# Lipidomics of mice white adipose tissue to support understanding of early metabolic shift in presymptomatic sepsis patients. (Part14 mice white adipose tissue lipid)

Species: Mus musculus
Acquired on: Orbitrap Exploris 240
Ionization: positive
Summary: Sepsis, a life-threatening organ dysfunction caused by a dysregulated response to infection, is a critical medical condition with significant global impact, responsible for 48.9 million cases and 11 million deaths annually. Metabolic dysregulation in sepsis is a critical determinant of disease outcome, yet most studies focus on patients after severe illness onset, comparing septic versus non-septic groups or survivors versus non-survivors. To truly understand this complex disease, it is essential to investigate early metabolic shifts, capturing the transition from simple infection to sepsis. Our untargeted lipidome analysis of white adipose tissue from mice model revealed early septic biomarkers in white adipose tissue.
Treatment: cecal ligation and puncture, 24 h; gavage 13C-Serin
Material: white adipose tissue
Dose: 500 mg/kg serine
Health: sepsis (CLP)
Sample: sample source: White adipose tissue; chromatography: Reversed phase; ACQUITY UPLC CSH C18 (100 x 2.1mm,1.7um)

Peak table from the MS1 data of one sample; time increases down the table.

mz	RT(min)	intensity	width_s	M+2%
722.666	15.48	4.9e6	7	16
816.706	15.48	4.3e6	5	21
727.621	15.48	2.9e6	8	12
1469.022	15.48	1.7e6	5	43
747.669	15.48	7.4e5	9	-
822.711	15.49	3.3e6	4	29
1484.449	15.49	2.8e6	3	-
784.682	15.49	1.9e6	10	-
696.650	15.49	1.3e6	9	-
821.663	15.49	1.3e6	5	-
872.770	15.49	9.3e5	6	18
964.812	15.49	6.8e5	7	21
748.681	15.50	1.8e6	13	-
701.605	15.50	1.0e6	11	-
778.729	15.54	2.3e6	9	17
836.713	15.54	1.4e6	7	-
842.723	15.54	1.2e6	7	-
841.668	15.54	7.9e5	7	-
892.778	15.54	6.5e5	5	19
753.637	15.55	9.1e5	12	-
743.594	15.55	7.2e5	8	15
804.745	15.56	9.1e5	7	-
831.626	15.57	2.4e6	3	21
866.760	15.57	1.9e6	3	13
838.727	15.57	1.7e6	5	-
752.713	15.57	7.9e5	9	18
815.652	15.58	4.6e6	5	19
852.745	15.58	2.0e6	5	-
915.265	15.59	9.6e5	3	-
778.691	15.60	4.1e6	4	14
868.736	15.60	2.1e6	5	-
820.738	15.60	1.0e6	5	-
873.694	15.60	7.9e5	5	20
799.622	15.60	7.8e5	4	-
924.801	15.60	6.7e5	5	-
834.754	15.61	2.1e6	4	17
783.648	15.61	1.8e6	4	12
828.706	15.61	1.3e6	4	-
804.706	15.62	4.0e6	5	-
860.770	15.62	2.0e6	5	20
809.663	15.62	1.6e6	5	-
854.722	15.62	1.4e6	4	-
774.695	15.62	1.3e6	11	-
910.786	15.62	1.3e6	6	-
1419.006	15.62	1.2e6	6	37
846.755	15.62	1.0e6	5	-
825.638	15.62	6.9e5	5	-
859.682	15.62	6.4e5	7	-
894.754	15.64	4.8e6	5	29
760.682	15.64	4.6e6	9	-
739.621	15.64	4.3e6	4	-
765.637	15.64	2.7e6	9	-
790.728	15.64	2.3e6	5	-
776.713	15.64	1.8e6	5	-
899.710	15.64	1.7e6	3	18
816.745	15.64	1.6e6	11	-
950.817	15.64	1.4e6	4	28
755.595	15.64	1.4e6	5	-
802.729	15.64	1.3e6	9	-
936.801	15.64	9.6e5	3	27
915.684	15.64	9.1e5	5	19
922.786	15.64	8.0e5	3	-
781.613	15.64	7.5e5	10	-
367.336	15.65	8.3e5	4	-
835.679	15.66	2.0e6	5	15
1445.022	15.66	1.8e6	6	42
830.722	15.67	5.4e6	5	22
886.785	15.67	2.5e6	5	20
872.771	15.67	1.4e6	5	-
851.653	15.67	9.5e5	4	-
912.802	15.68	2.7e6	4	24
861.695	15.68	2.5e6	4	23
898.786	15.68	1.7e6	4	20
877.669	15.68	1.3e6	4	29
884.770	15.68	1.1e6	8	-
812.713	15.69	2.9e6	4	-
1471.037	15.69	2.3e6	5	44
817.669	15.69	1.5e6	4	18
777.637	15.69	1.4e6	5	-
868.779	15.69	1.4e6	3	13
854.762	15.69	8.2e5	4	-
840.743	15.69	8.0e5	5	-
880.718	15.70	4.2e6	4	19
936.780	15.70	1.9e6	4	29
828.745	15.70	1.3e6	5	-
885.673	15.70	1.1e6	4	22
842.761	15.70	9.5e5	5	28
922.766	15.70	8.8e5	4	-
908.748	15.70	7.1e5	4	-
793.612	15.70	6.7e5	4	-
786.697	15.71	3.7e6	6	-
791.653	15.71	1.7e6	6	-
807.626	15.71	7.8e5	6	-
778.729	15.74	3.9e6	4	16
764.712	15.74	3.7e6	4	10
757.611	15.74	2.6e6	4	20
788.712	15.74	1.2e6	13	-
481.462	15.74	7.6e5	4	-
740.675	15.74	6.9e5	5	-
952.274	15.75	1.1e6	3	-
824.716	15.76	7.5e5	11	-
762.697	15.77	3.9e6	10	-
804.745	15.77	1.2e6	10	-
758.679	15.77	8.0e5	3	-
767.653	15.78	2.7e6	9	17
818.761	15.78	2.3e6	9	-
792.707	15.78	1.3e6	7	16
783.626	15.78	1.1e6	9	19
848.769	15.78	9.5e5	7	16
797.664	15.78	6.7e5	6	-
818.723	15.79	2.6e6	5	21
874.785	15.79	1.5e6	5	18
823.679	15.79	1.3e6	5	-
860.771	15.79	7.0e5	5	-
839.655	15.79	7.0e5	5	-
803.653	15.79	6.4e5	13	-
779.653	15.81	6.7e5	6	-
753.637	15.82	7.6e5	8	-
900.800	15.83	2.3e6	5	20
865.669	15.83	1.2e6	5	-
886.786	15.83	1.2e6	5	-
992.841	15.83	1.0e6	7	24
844.738	15.85	5.1e6	5	21
849.695	15.85	1.9e6	5	17
748.681	15.85	1.1e6	11	-
750.697	15.86	1.5e6	8	19
806.761	15.86	1.1e6	7	13
755.653	15.86	8.1e5	8	17
727.621	15.86	7.2e5	9	-
698.666	15.86	6.8e5	4	-
875.710	15.87	4.7e6	5	18
926.816	15.87	4.4e6	7	24
912.802	15.87	2.8e6	5	-
891.684	15.87	2.6e6	5	23
1421.022	15.87	2.1e6	6	42
989.283	15.88	1.1e6	3	-
1447.037	15.89	2.9e6	5	39
800.712	15.89	8.2e5	10	-
917.699	15.90	5.3e6	5	28
924.801	15.90	4.3e6	4	-
1473.053	15.90	1.3e6	5	48
776.711	15.91	6.9e5	11	-
705.583	15.93	5.0e6	9	13
742.675	15.93	2.6e6	9	13
728.659	15.93	1.8e6	9	9
683.601	15.93	1.5e6	7	-
838.731	15.93	1.2e6	4	-
721.552	15.95	9.9e5	9	-
724.681	15.95	8.1e5	9	-
843.684	15.95	7.2e5	4	-
806.722	15.96	2.8e6	4	14
862.786	15.96	1.6e6	5	18
811.679	15.96	1.3e6	4	17
848.771	15.96	7.4e5	3	-
832.737	15.97	2.6e6	4	-
888.801	15.97	1.4e6	4	20
837.695	15.97	1.1e6	4	-
853.669	15.97	6.4e5	4	-
914.817	15.98	6.6e5	5	23
858.753	15.99	1.4e6	6	-
788.713	16.00	3.4e6	4	27
793.668	16.00	2.4e6	4	-
762.697	16.00	2.1e6	4	-
767.653	16.00	1.6e6	4	-
809.642	16.00	1.2e6	4	-
844.777	16.00	1.1e6	4	-
818.760	16.00	8.6e5	5	-
830.761	16.00	8.1e5	4	-
783.626	16.00	6.8e5	4	-
816.743	16.00	6.7e5	4	-
1026.794	16.01	1.7e6	4	-
1026.293	16.01	7.8e5	3	-
922.785	16.08	7.0e5	5	-
769.669	16.09	1.8e6	4	13
820.776	16.09	1.8e6	4	15
768.707	16.09	7.4e5	6	-
785.642	16.09	6.8e5	4	16
794.721	16.09	6.8e5	5	-
764.713	16.10	2.5e6	4	17
1423.038	16.10	2.5e6	5	40
806.761	16.10	9.1e5	5	14
792.743	16.10	7.0e5	4	-
820.737	16.11	2.1e6	5	18
876.800	16.11	1.1e6	5	17
790.728	16.11	1.0e6	5	-
1449.053	16.11	1.0e6	5	38
825.695	16.11	8.9e5	5	-
851.710	16.12	3.0e6	5	16
888.802	16.12	1.9e6	5	23
867.684	16.12	1.7e6	5	23
750.697	16.12	7.5e5	5	-
902.816	16.14	3.8e6	5	20
1063.303	16.14	6.9e5	3	-
802.728	16.16	7.7e5	5	22
914.817	16.17	5.7e6	5	22
893.700	16.17	4.6e6	5	27
926.817	16.18	6.1e6	4	-
924.801	16.19	7.9e5	7	-
828.792	16.38	3.3e6	4	-
884.855	16.38	1.6e6	4	-
833.747	16.38	1.1e6	4	-
856.819	16.38	1.0e6	4	-
870.832	16.38	9.6e5	5	-
855.812	16.38	8.5e5	4	-
202.078	16.39	1.3e6	8	-
796.739	16.40	1.3e6	6	18
822.754	16.40	1.1e6	5	-
852.801	16.41	7.0e5	6	18
853.726	16.42	2.0e6	5	19
890.818	16.42	1.1e6	5	21
869.699	16.42	9.6e5	5	24
848.769	16.44	5.8e6	5	20
916.833	16.44	3.9e6	5	25
904.832	16.44	3.1e6	5	19
942.849	16.45	4.2e6	4	30
921.731	16.45	4.1e6	5	26
895.715	16.45	3.7e6	5	24
928.832	16.45	3.3e6	4	-
926.817	16.47	1.4e6	4	-
876.801	16.69	3.9e6	5	24
932.864	16.69	2.3e6	5	25
855.741	16.69	9.7e5	5	17
897.730	16.69	9.2e5	5	25
918.849	16.69	8.7e5	5	22
902.817	16.70	4.0e6	5	30
958.880	16.70	2.2e6	5	27
881.757	16.70	1.9e6	5	22
907.773	16.70	1.8e6	5	23
824.770	16.70	1.8e6	5	18
850.785	16.70	1.7e6	5	-
880.833	16.70	1.2e6	4	17
906.848	16.70	1.2e6	5	18
923.746	16.70	1.0e6	5	27
944.864	16.70	8.9e5	4	28
829.726	16.70	8.5e5	5	17
928.833	16.72	7.1e5	4	-
1338.277	16.88	4.8e6	4	44
675.678	16.88	3.8e6	4	14
1332.316	16.88	1.3e6	4	-
680.634	16.88	1.0e6	4	11
1354.251	16.88	7.2e5	5	49
1026.995	16.88	7.1e5	3	30
852.801	16.97	9.5e5	5	20
880.833	17.23	7.3e5	5	22
228.105	20.12	7.9e5	190	-
388.394	20.98	2.8e6	403	5
360.363	20.98	1.5e6	183	4
488.301	21.00	9.4e5	2	-
226.951	21.02	1.4e6	8	-
497.480	21.02	7.4e5	3	-
288.922	21.04	8.3e5	12	-
